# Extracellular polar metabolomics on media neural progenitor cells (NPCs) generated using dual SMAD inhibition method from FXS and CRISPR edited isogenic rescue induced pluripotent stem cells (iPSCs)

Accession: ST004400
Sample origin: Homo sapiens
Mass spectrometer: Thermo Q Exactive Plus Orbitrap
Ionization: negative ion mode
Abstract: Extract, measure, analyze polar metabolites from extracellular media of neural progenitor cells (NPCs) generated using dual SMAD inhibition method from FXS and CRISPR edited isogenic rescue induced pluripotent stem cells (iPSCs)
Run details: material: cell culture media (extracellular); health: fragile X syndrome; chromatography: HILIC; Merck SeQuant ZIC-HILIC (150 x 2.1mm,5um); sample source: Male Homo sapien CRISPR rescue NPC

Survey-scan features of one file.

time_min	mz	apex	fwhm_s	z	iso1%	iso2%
6.15	108.044	1.4e6	30	-	-	-
6.18	94.979	2.0e7	10	-	-	-
6.18	96.976	8.5e5	77	-	-	-
6.20	126.935	1.4e6	26	-	-	-
6.22	76.969	5.5e6	45	-	-	-
6.22	111.019	1.0e6	54	-	-	-
6.25	91.029	9.7e5	7	-	-	-
6.30	94.979	1.8e7	7	-	-	-
6.30	172.957	9.9e6	26	-	-	-
6.30	154.946	4.4e6	21	-	-	-
6.32	83.024	2.1e6	13	-	-	-
6.34	106.040	9.7e6	13	1	5	4
6.34	107.035	6.1e6	13	1	6	-
6.34	132.056	2.7e6	23	1	8	-
6.34	109.039	2.7e6	13	1	6	-
6.34	145.051	2.3e6	11	-	-	-
6.34	118.040	1.3e6	13	-	-	-
6.34	121.051	1.3e6	13	-	-	-
6.34	148.051	1.2e6	11	-	-	-
6.34	82.028	1.1e6	13	-	-	-
6.34	120.056	1.0e6	14	-	-	-
6.34	121.040	9.9e5	105	-	-	-
6.34	130.040	9.7e5	10	-	-	-
6.34	157.051	9.7e5	13	-	-	-
6.34	123.055	9.6e5	67	-	-	-
6.34	171.067	9.5e5	13	-	-	-
6.34	134.035	9.5e5	11	-	-	-
6.34	92.024	9.4e5	17	-	-	-
6.34	122.035	9.2e5	11	-	-	-
6.34	105.045	8.5e5	23	-	-	-
6.37	90.008	8.5e5	23	-	-	-
6.46	116.070	2.9e7	16	1	5	-
6.46	94.979	1.9e7	10	-	-	-
6.48	89.023	8.7e6	4	-	-	-
6.48	128.034	5.6e6	33	-	-	-
6.48	239.087	1.4e6	3	-	-	-
6.48	85.028	1.2e6	38	-	-	-
6.48	111.019	1.1e6	161	-	-	-
6.51	91.029	1.1e6	4	-	-	-
6.53	122.975	4.3e6	77	-	-	-
6.56	89.023	8.0e6	21	-	-	-
6.58	94.979	2.0e7	26	-	-	-
6.58	154.946	4.4e6	30	-	-	-
6.58	166.053	1.4e6	97	-	-	-
6.58	115.002	9.5e5	57	-	-	-
6.67	140.985	1.0e6	70	-	-	-
6.72	114.055	1.7e7	13	1	6	-
6.75	237.124	9.4e5	78	-	-	-
6.77	192.087	1.8e6	34	1	8	-
6.77	118.040	1.1e6	6	-	-	-
6.77	91.029	1.1e6	6	-	-	-
6.77	136.050	8.5e5	7	-	-	-
6.79	180.066	2.7e7	14	1	9	-
6.79	83.024	1.8e6	7	-	-	-
6.80	354.032	4.7e6	12	1	14	7
6.82	383.123	1.7e6	13	1	21	-
6.89	128.034	5.0e6	26	-	-	-
6.89	170.996	1.2e6	27	-	-	-
6.91	106.040	1.0e7	6	1	5	2
6.91	107.035	6.7e6	6	1	4	-
6.91	132.056	2.9e6	6	-	-	-
6.91	145.051	2.0e6	6	-	-	-
6.91	121.051	1.4e6	6	-	-	-
6.91	118.040	1.4e6	6	-	-	-
6.91	91.029	1.3e6	6	-	-	-
6.91	130.040	1.1e6	6	-	-	-
6.91	157.051	1.0e6	6	-	-	-
6.91	171.067	9.9e5	6	-	-	-
6.91	120.056	9.4e5	6	-	-	-
6.91	105.045	9.0e5	6	-	-	-
6.93	126.935	1.2e6	14	-	-	-
6.96	94.979	2.3e7	6	-	-	-
7.01	292.892	9.8e5	27	-	-	-
7.01	91.029	8.3e5	7	-	-	-
7.01	134.035	8.2e5	10	-	-	-
7.03	154.946	5.8e6	17	-	-	-
7.08	172.957	1.3e7	44	-	-	-
7.08	89.023	6.8e6	11	-	-	-
7.08	173.957	1.4e6	67	-	-	-
7.10	130.086	1.3e6	27	-	-	-
7.10	174.954	9.8e5	65	-	-	-
7.15	94.979	2.2e7	24	-	-	-
7.15	290.088	1.5e6	10	1	12	-
7.22	107.035	4.5e6	26	-	-	-
7.22	80.915	4.5e6	6	-	-	-
7.22	78.917	4.0e6	6	-	-	-
7.24	91.029	8.2e5	19	-	-	-
7.27	101.023	2.1e6	77	-	-	-
7.31	80.915	8.1e6	6	-	-	-
7.34	254.882	1.8e6	11	-	-	-
7.36	106.040	8.7e6	10	1	5	-
7.36	145.051	2.2e6	6	-	-	-
7.36	252.884	1.7e6	11	-	-	-
7.36	197.807	1.4e6	11	-	-	-
7.36	92.024	1.0e6	13	-	-	-
7.36	195.810	1.0e6	11	-	-	-
7.36	157.051	9.0e5	11	-	-	-
7.36	134.035	8.6e5	9	-	-	-
7.36	148.051	8.6e5	16	-	-	-
7.36	122.035	8.4e5	14	-	-	-
7.39	83.024	1.9e6	6	-	-	-
7.39	136.050	9.4e5	7	-	-	-
7.41	135.029	8.2e6	9	1	4	-
7.41	133.013	2.9e6	63	-	-	-
7.41	126.935	1.6e6	21	-	-	-
7.41	96.968	1.5e6	7	-	-	-
7.41	165.039	1.5e6	10	-	-	-
7.41	162.841	1.1e6	19	-	-	-
7.41	182.824	8.4e5	11	-	-	-
7.41	260.998	8.1e5	6	1	9	104
7.43	208.934	1.0e7	17	-	-	-
7.43	210.931	4.3e6	19	-	-	-
7.43	145.051	1.2e6	10	-	-	-
7.43	209.934	1.1e6	14	1	17	39
7.43	164.839	9.4e5	19	-	-	-
7.46	330.919	1.1e6	13	1	29	49
7.48	128.891	7.8e6	10	1	13	-
7.48	132.885	3.6e6	14	-	-	-
7.48	312.908	8.7e5	13	1	28	-
7.48	285.046	3.3e6	13	1	6	3
7.48	406.902	2.8e6	12	1	20	13
7.48	258.921	9.9e5	13	-	-	-
7.48	284.049	9.0e5	11	-	-	-
7.50	217.048	2.5e7	14	1	7	33
7.50	181.071	5.4e6	16	1	7	-
7.50	92.927	2.1e6	9	-	-	-
7.50	129.031	2.0e6	132	-	-	-
7.50	94.924	1.4e6	10	-	-	-
7.53	128.932	2.1e6	6	-	-	-
7.55	130.888	8.7e6	16	1	10	-
7.55	286.912	3.6e6	14	-	-	-
7.55	133.013	2.7e6	6	-	-	-
7.55	288.909	1.5e6	14	-	-	-
7.58	302.066	8.2e6	15	1	11	31
7.58	232.924	4.9e6	13	-	-	-
7.58	115.002	1.2e6	46	-	-	-
7.58	197.022	1.1e6	16	-	-	-
7.60	126.935	3.8e6	23	-	-	-
7.60	96.968	2.4e6	14	-	-	-
7.60	128.932	2.4e6	6	-	-	-
7.60	82.945	1.3e6	26	-	-	-
7.60	98.966	1.1e6	16	-	-	-
7.60	84.942	1.0e6	20	-	-	-
7.60	377.086	8.2e5	14	1	12	31
7.62	117.018	6.8e6	26	-	-	-
7.62	133.013	3.7e6	10	1	6	-
7.62	133.049	1.2e6	48	-	-	-
7.62	319.007	1.1e6	6	1	16	36
7.62	283.030	9.3e5	6	1	7	3
7.62	71.012	9.2e5	119	-	-	-
7.65	128.034	9.2e6	38	1	9	-
7.65	107.035	2.6e6	11	-	-	-
7.65	129.031	2.2e6	6	-	-	-
7.65	73.028	9.2e5	10	-	-	-
7.65	162.838	8.3e5	28	-	-	-
7.67	133.051	1.2e6	51	-	-	-
7.67	160.841	1.0e6	27	-	-	-
7.69	118.050	1.3e6	4	-	-	-
7.72	215.032	7.9e7	20	1	7	33
7.72	87.007	1.3e6	6	-	-	-
7.72	119.034	1.2e6	18	-	-	-
7.72	74.023	7.9e5	10	-	-	-
7.74	95.979	1.3e6	16	-	-	-
7.74	94.028	1.1e6	18	-	-	-
7.74	129.037	9.1e5	7	-	-	-
7.76	293.010	2.9e6	11	1	6	35
7.79	89.023	1.0e7	21	-	-	-
7.79	107.035	3.8e6	7	-	-	-
7.79	145.051	1.7e6	6	-	-	-
7.79	83.024	1.2e6	7	-	-	-
7.79	73.028	1.1e6	9	-	-	-
7.79	92.024	8.7e5	7	-	-	-
7.79	91.029	7.9e5	7	-	-	-
7.81	87.007	1.7e6	6	-	-	-
7.84	193.064	2.2e6	11	1	6	5
7.86	118.050	1.8e7	14	1	4	-
7.86	74.023	1.7e6	14	-	-	-
7.86	211.075	1.3e6	11	-	-	-
7.86	298.114	4.2e6	13	1	14	3
7.88	106.040	6.1e6	10	1	4	3
7.88	124.039	4.7e6	10	-	-	-
7.88	129.031	2.0e6	10	-	-	-
7.88	145.051	1.5e6	11	-	-	-
7.88	91.029	8.4e5	6	-	-	-
7.88	95.012	8.3e5	16	-	-	-
7.91	154.061	4.5e7	16	1	7	1
7.91	76.969	7.2e6	31	-	-	-
7.91	106.980	1.4e6	23	-	-	-
7.91	93.044	9.4e5	16	-	-	-
7.91	334.126	8.1e5	14	1	14	-
7.93	131.034	5.2e6	27	-	-	-
7.93	94.028	1.3e6	10	-	-	-
7.93	73.028	1.1e6	6	-	-	-
7.95	113.023	1.4e7	21	-	-	-
7.95	143.034	3.4e6	17	-	-	-
7.95	75.007	2.5e6	11	-	-	-
7.95	165.039	2.5e6	25	-	-	-
7.95	97.028	1.3e6	23	-	-	-
7.98	107.035	3.4e6	6	-	-	-
7.98	135.029	1.3e6	24	-	-	-
8.00	94.979	2.9e7	6	-	-	-
8.02	88.039	9.4e6	11	1	4	-
8.02	71.012	7.7e6	18	1	4	-
8.02	179.055	6.8e6	23	1	7	2
8.02	237.091	3.8e6	16	1	9	5
8.02	119.034	2.1e6	18	1	5	-
8.02	192.087	1.6e6	23	-	-	-
8.02	95.979	1.5e6	13	-	-	-
8.02	96.976	1.0e6	31	-	-	-
8.03	366.109	6.2e6	16	-	-	-
8.03	401.076	1.1e6	11	-	-	-
8.05	367.105	2.6e7	16	1	13	3
8.05	311.169	7.9e5	17	-	-	-
8.05	361.007	7.9e5	21	1	17	-
8.05	547.169	2.0e6	13	1	21	6
8.07	113.023	1.5e7	10	1	5	-
8.07	85.028	4.7e6	31	1	5	-
8.07	143.034	4.5e6	16	-	-	-
8.07	73.028	1.3e6	8	-	-	-
8.07	72.992	8.7e5	23	-	-	-
8.10	161.045	2.5e7	175	-	-	-
8.10	89.023	1.2e7	18	-	-	-
8.10	106.040	5.9e6	6	-	-	-
8.10	124.039	4.7e6	6	-	-	-
8.10	109.039	2.9e6	6	-	-	-
8.10	83.012	1.3e6	40	-	-	-
8.10	146.058	1.1e6	6	-	-	-
8.10	121.051	9.8e5	6	-	-	-
8.10	148.050	8.2e5	4	-	-	-
8.10	159.029	8.0e5	90	-	-	-
8.12	101.023	1.0e7	33	1	5	-
8.12	125.023	5.1e6	473	-	-	-
8.12	326.129	1.7e6	11	1	18	-
8.12	95.979	1.5e6	6	-	-	-
8.12	97.028	1.5e6	8	-	-	-
8.12	367.082	1.1e6	10	1	15	3
8.12	82.028	9.6e5	7	-	-	-
8.14	145.054	1.6e6	14	-	-	-
8.14	145.068	1.1e6	7	-	-	-
8.15	325.125	1.3e7	12	-	-	-
8.17	94.979	2.6e7	10	-	-	-
8.17	76.969	7.1e6	43	-	-	-
8.17	124.006	6.2e6	7	-	-	-
8.17	313.113	3.0e6	18	1	11	-
8.17	307.115	1.7e6	11	1	14	-
8.17	145.066	1.4e6	8	-	-	-
8.17	101.071	1.3e6	8	-	-	-
8.19	106.040	1.0e7	6	-	-	-
8.19	107.035	6.8e6	10	-	-	-
8.19	132.056	2.6e6	13	-	-	-
8.19	83.024	2.5e6	10	-	-	-
8.19	82.028	2.3e6	4	-	-	-
8.19	129.031	1.7e6	7	-	-	-
8.19	91.029	1.4e6	10	-	-	-
8.19	125.034	1.4e6	16	-	-	-
8.19	148.050	1.3e6	4	-	-	-
8.19	121.051	1.2e6	13	-	-	-
8.19	92.024	1.2e6	11	-	-	-
8.19	134.035	1.2e6	6	-	-	-
8.19	136.050	1.1e6	10	-	-	-
8.19	157.051	1.0e6	11	-	-	-
8.19	118.040	9.5e5	13	-	-	-
8.19	120.055	9.3e5	13	-	-	-
8.19	81.044	8.3e5	11	-	-	-
8.19	105.044	8.2e5	13	-	-	-
8.21	145.061	2.8e8	17	1	6	1
8.21	127.050	2.5e7	17	1	6	-
8.21	146.058	2.3e6	13	-	-	-
8.21	97.028	1.1e6	8	-	-	-
8.21	165.018	1.0e6	14	-	-	-
8.21	100.039	9.8e5	48	-	-	-
8.24	128.034	2.8e7	21	-	-	-
8.24	290.088	2.4e6	10	1	12	2
8.26	106.040	8.2e6	6	1	4	-
8.26	131.045	7.4e6	6	-	-	-
8.26	109.039	3.2e6	7	-	-	-
8.26	145.051	1.9e6	4	-	-	-
8.26	134.035	9.5e5	7	-	-	-
8.26	122.035	8.9e5	4	-	-	-
8.26	171.067	7.9e5	7	-	-	-
8.28	129.037	1.9e6	25	-	-	-
8.28	113.034	1.6e6	6	-	-	-
8.28	73.028	1.0e6	10	-	-	-
8.28	96.976	1.0e6	37	-	-	-
8.28	167.043	8.2e5	27	-	-	-
8.31	466.124	1.5e6	11	1	17	2
8.31	114.018	1.2e6	20	-	-	-
8.34	487.178	1.3e7	11	1	20	5
8.35	131.045	1.1e7	10	1	4	-
8.35	113.034	1.9e6	9	-	-	-
8.38	341.109	4.0e6	14	1	14	3
8.38	319.027	2.0e6	24	-	-	-
8.38	129.031	1.7e6	26	-	-	-
8.40	473.163	2.3e6	10	1	18	6
8.43	106.040	4.2e6	6	-	-	-
8.43	377.086	1.3e6	14	1	16	33
8.50	94.979	2.1e7	17	-	-	-
8.54	104.034	8.1e6	6	-	-	-
8.54	172.957	8.1e6	11	-	-	-
8.59	106.040	5.3e6	10	1	6	-
8.59	145.051	1.3e6	7	-	-	-
8.59	133.051	1.3e6	118	-	-	-
8.59	118.040	8.8e5	9	-	-	-
8.59	121.051	8.4e5	11	-	-	-
8.64	104.034	1.9e7	7	1	4	-
8.64	74.023	4.6e6	13	1	2	-
8.64	278.001	2.1e6	13	-	-	-
8.69	231.060	8.3e5	13	-	-	-
8.71	174.040	9.4e6	11	1	7	1
8.71	130.050	8.3e5	13	-	-	-
8.73	129.031	1.5e6	30	-	-	-
8.73	87.007	1.3e6	7	-	-	-
8.76	106.040	7.4e6	6	-	-	-
8.76	107.035	4.7e6	14	1	4	-
8.76	145.051	1.9e6	6	-	-	-
8.76	132.056	1.8e6	14	-	-	-
8.76	148.051	9.8e5	6	-	-	-
8.76	122.035	8.6e5	6	-	-	-
8.76	91.029	8.5e5	23	-	-	-
8.76	136.050	8.3e5	6	-	-	-
8.76	118.040	8.0e5	6	-	-	-
8.78	94.979	2.4e7	11	-	-	-
8.78	133.013	2.8e6	10	-	-	-
8.81	124.039	3.3e6	10	-	-	-
8.92	76.969	5.5e6	10	-	-	-
8.95	208.934	9.1e5	141	-	-	-
8.97	126.935	1.0e6	24	-	-	-
9.00	112.039	1.3e6	19	1	7	-
9.02	94.979	2.2e7	9	-	-	-
9.02	133.013	2.8e6	9	-	-	-
9.09	133.013	3.2e6	4	-	-	-
9.09	96.976	8.5e5	7	-	-	-
9.14	124.039	2.4e6	20	-	-	-
9.16	175.024	1.6e6	26	1	8	-
9.19	87.007	2.2e6	31	-	-	-
9.21	94.979	2.2e7	13	-	-	-
9.21	76.969	5.9e6	14	-	-	-
9.28	76.969	5.7e6	6	-	-	-
9.33	107.035	5.3e6	16	-	-	-
9.33	145.051	2.0e6	10	-	-	-
9.33	83.024	1.5e6	11	-	-	-
9.33	122.035	9.2e5	10	-	-	-
9.33	157.051	8.3e5	10	-	-	-
9.38	94.979	2.3e7	7	-	-	-
9.38	239.016	1.6e6	19	-	-	-
9.40	76.969	5.7e6	17	-	-	-
9.40	96.976	7.9e5	6	-	-	-
9.42	115.002	9.4e5	16	-	-	-
9.47	154.946	6.1e6	60	-	-	-
9.52	133.013	2.7e6	6	-	-	-
9.54	124.039	2.8e6	14	-	-	-
9.57	106.040	6.1e6	9	-	-	-
9.57	91.029	8.1e5	9	-	-	-
9.66	179.055	8.2e6	13	1	6	1
9.66	87.007	1.5e6	9	-	-	-
9.71	94.979	2.2e7	16	-	-	-
9.73	133.013	5.2e6	21	1	5	-
9.76	135.049	2.9e6	23	1	3	-
9.80	172.957	1.7e7	74	-	-	-
9.88	76.969	6.0e6	51	-	-	-
9.88	173.957	1.9e6	71	-	-	-
9.90	154.946	6.9e6	67	-	-	-
9.90	124.039	2.8e6	41	-	-	-
9.95	94.979	2.2e7	14	-	-	-
9.95	172.957	1.7e7	30	-	-	-
9.97	133.013	4.2e6	7	-	-	-
9.97	129.031	1.2e6	74	-	-	-
9.97	87.007	1.1e6	9	-	-	-
10.02	96.976	8.4e5	20	-	-	-
10.04	281.108	1.9e6	29	1	14	-
10.07	263.097	1.3e6	34	-	-	-
10.09	174.954	1.2e6	124	-	-	-
10.09	96.976	8.1e5	9	-	-	-
10.11	106.040	9.6e6	6	1	6	-
10.11	107.035	6.1e6	13	-	-	-
10.11	132.056	2.4e6	24	-	-	-
10.11	109.039	2.2e6	27	1	6	-
10.11	145.051	2.1e6	6	-	-	-
10.11	83.024	1.5e6	6	-	-	-
10.11	91.029	1.2e6	6	-	-	-
10.11	118.040	1.2e6	6	-	-	-
10.11	122.035	1.1e6	6	-	-	-
10.11	148.051	1.1e6	10	-	-	-
10.11	121.051	1.0e6	26	-	-	-
10.11	157.051	9.6e5	9	-	-	-
10.11	134.035	9.3e5	10	-	-	-
10.11	130.040	9.2e5	9	-	-	-
10.11	171.067	9.0e5	6	-	-	-
10.11	120.055	8.7e5	10	-	-	-
10.11	136.050	8.2e5	6	-	-	-
10.16	94.979	2.3e7	17	-	-	-
10.23	133.013	3.5e6	19	-	-	-
10.23	87.007	1.0e6	6	-	-	-
10.26	107.035	3.0e6	13	-	-	-
10.35	440.133	2.6e6	11	1	21	3
10.40	199.969	2.1e6	14	-	-	-
10.42	292.892	1.4e6	121	-	-	-
10.47	94.979	2.1e7	11	-	-	-
10.49	124.039	2.5e6	10	-	-	-
10.54	107.035	2.2e6	7	-	-	-
